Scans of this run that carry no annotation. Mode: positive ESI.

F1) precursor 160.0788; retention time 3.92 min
very strong (50-100%) | 113.963
strong (15-50%) | 118.032	97.969	75.026	92.052	72.937
medium (4-15%) | 133.065	141.958	56.942	127.979	136.042	74.042

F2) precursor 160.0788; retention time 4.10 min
very strong (50-100%) | 113.964
strong (15-50%) | 118.032	97.969	75.026	92.052
medium (4-15%) | 72.937	133.065	141.958	56.942	127.979	136.042

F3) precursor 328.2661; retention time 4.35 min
very strong (50-100%) | 75.026	98.984
medium (4-15%) | 117.073	153.018	93.036	286.220	89.041

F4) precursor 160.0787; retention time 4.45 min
very strong (50-100%) | 113.964
strong (15-50%) | 118.032	97.969	75.026	92.052
medium (4-15%) | 133.065	72.937	141.958	56.942	127.979	136.042	74.042

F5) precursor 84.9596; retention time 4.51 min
very strong (50-100%) | 56.965	67.054
strong (15-50%) | 57.033	67.016

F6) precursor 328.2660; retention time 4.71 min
very strong (50-100%) | 75.026	98.984
strong (15-50%) | 153.018
medium (4-15%) | 117.073	286.220	93.036

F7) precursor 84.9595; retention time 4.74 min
very strong (50-100%) | 56.965	67.054
strong (15-50%) | 67.016

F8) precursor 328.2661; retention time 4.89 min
very strong (50-100%) | 98.984	75.026
strong (15-50%) | 153.018	286.220
medium (4-15%) | 117.073	93.037	73.028

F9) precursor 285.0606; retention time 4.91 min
very strong (50-100%) | 191.070
strong (15-50%) | 153.018	251.091
medium (4-15%) | 223.097	98.984	197.008	161.096	63.000	124.999	226.963	160.976	229.087	131.049	253.089	97.034	221.008

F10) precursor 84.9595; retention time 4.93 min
very strong (50-100%) | 67.016	56.965	67.054	57.034	84.960	57.070
strong (15-50%) | 56.050	73.016	66.042

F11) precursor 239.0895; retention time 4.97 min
very strong (50-100%) | 105.033	163.075
strong (15-50%) | 59.049	239.089
medium (4-15%) | 179.034	181.049	140.047	91.054	113.915

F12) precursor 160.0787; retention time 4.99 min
very strong (50-100%) | 113.963
strong (15-50%) | 118.032	97.969	75.026	92.052
medium (4-15%) | 72.937	141.958	133.065	56.942	127.979	136.042	74.042

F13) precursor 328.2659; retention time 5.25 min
very strong (50-100%) | 75.026	98.984	153.018
strong (15-50%) | 117.073
medium (4-15%) | 286.220	93.036

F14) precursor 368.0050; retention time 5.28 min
very strong (50-100%) | 167.070	137.059
strong (15-50%) | 153.018
medium (4-15%) | 266.958

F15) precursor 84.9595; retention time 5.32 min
very strong (50-100%) | 56.965
strong (15-50%) | 67.016	67.054	84.959	76.099

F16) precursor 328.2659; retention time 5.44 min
very strong (50-100%) | 98.984	75.026
strong (15-50%) | 153.018
medium (4-15%) | 117.073	286.218	93.036	304.230

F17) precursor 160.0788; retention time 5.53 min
very strong (50-100%) | 113.964
strong (15-50%) | 118.032	97.969	75.026	92.052
medium (4-15%) | 72.937	133.065	141.958	56.942	127.979	136.042	74.042

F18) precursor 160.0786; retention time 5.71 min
very strong (50-100%) | 113.964
strong (15-50%) | 118.032	97.969	75.026	92.053
medium (4-15%) | 72.937	141.958	133.065	56.942	127.979	136.042	74.042

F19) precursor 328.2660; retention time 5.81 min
very strong (50-100%) | 98.984	75.026
strong (15-50%) | 153.018
medium (4-15%) | 286.219	117.073	93.036

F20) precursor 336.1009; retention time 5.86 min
very strong (50-100%) | 137.060	167.069	138.062	168.073	169.075
strong (15-50%) | 153.018	139.066
medium (4-15%) | 268.003	149.023	252.282	191.073	117.882	81.875

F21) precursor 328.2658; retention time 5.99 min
very strong (50-100%) | 75.026	98.984
strong (15-50%) | 153.018
medium (4-15%) | 286.219	117.073	93.036	304.229

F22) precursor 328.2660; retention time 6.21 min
very strong (50-100%) | 98.984	75.026
strong (15-50%) | 153.018
medium (4-15%) | 117.073	286.219	93.036	136.985

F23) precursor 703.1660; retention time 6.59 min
very strong (50-100%) | 275.992	145.065
strong (15-50%) | 163.075	276.996
medium (4-15%) | 146.068	181.049	379.048	234.990	260.013	215.988	361.035	215.970	233.980	169.966	360.026	276.021

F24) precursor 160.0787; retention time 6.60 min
very strong (50-100%) | 113.964	118.032
strong (15-50%) | 75.026	92.052	97.969	133.065
medium (4-15%) | 72.937	136.042	141.958	74.042	127.979	56.942	93.036	117.071

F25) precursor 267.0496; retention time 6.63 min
very strong (50-100%) | 98.984
strong (15-50%) | 97.028	195.101	153.018
medium (4-15%) | 145.065	177.091	235.274	197.195	212.075	64.069

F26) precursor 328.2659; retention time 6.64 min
very strong (50-100%) | 75.026	98.984	145.065
strong (15-50%) | 146.068	147.071
medium (4-15%) | 286.220	117.073	153.018	93.037	304.229	265.862

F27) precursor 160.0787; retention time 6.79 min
very strong (50-100%) | 113.964	118.032
strong (15-50%) | 75.026	92.052	97.969
medium (4-15%) | 133.065	72.937	141.958	136.042	74.042	56.942	127.979	117.069

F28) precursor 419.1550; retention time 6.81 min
very strong (50-100%) | 153.018
strong (15-50%) | 75.026	149.023
medium (4-15%) | 223.940	71.085	297.065	215.986	221.008	149.045	79.870	99.925	116.149	322.784	164.112	303.219

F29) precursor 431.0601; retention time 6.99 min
very strong (50-100%) | 153.018	98.984
strong (15-50%) | 177.055
medium (4-15%) | 268.959	149.023	215.962	219.064	135.102	62.909

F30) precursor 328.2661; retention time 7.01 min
very strong (50-100%) | 98.984	75.026
strong (15-50%) | 153.018
medium (4-15%) | 286.219	304.231	93.037

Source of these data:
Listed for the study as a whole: Aspergillaceae sp., Meruliaceae sp.
Instrument: Q Exactive Plus
Preparation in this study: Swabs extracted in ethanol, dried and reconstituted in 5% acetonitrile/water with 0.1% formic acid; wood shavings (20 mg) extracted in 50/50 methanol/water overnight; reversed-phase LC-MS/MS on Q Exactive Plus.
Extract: 50/50 methanol/water
Material: unwetted wood shavings
Dataset: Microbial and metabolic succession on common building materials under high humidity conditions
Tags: metabolomics, built environment, wood
MassIVE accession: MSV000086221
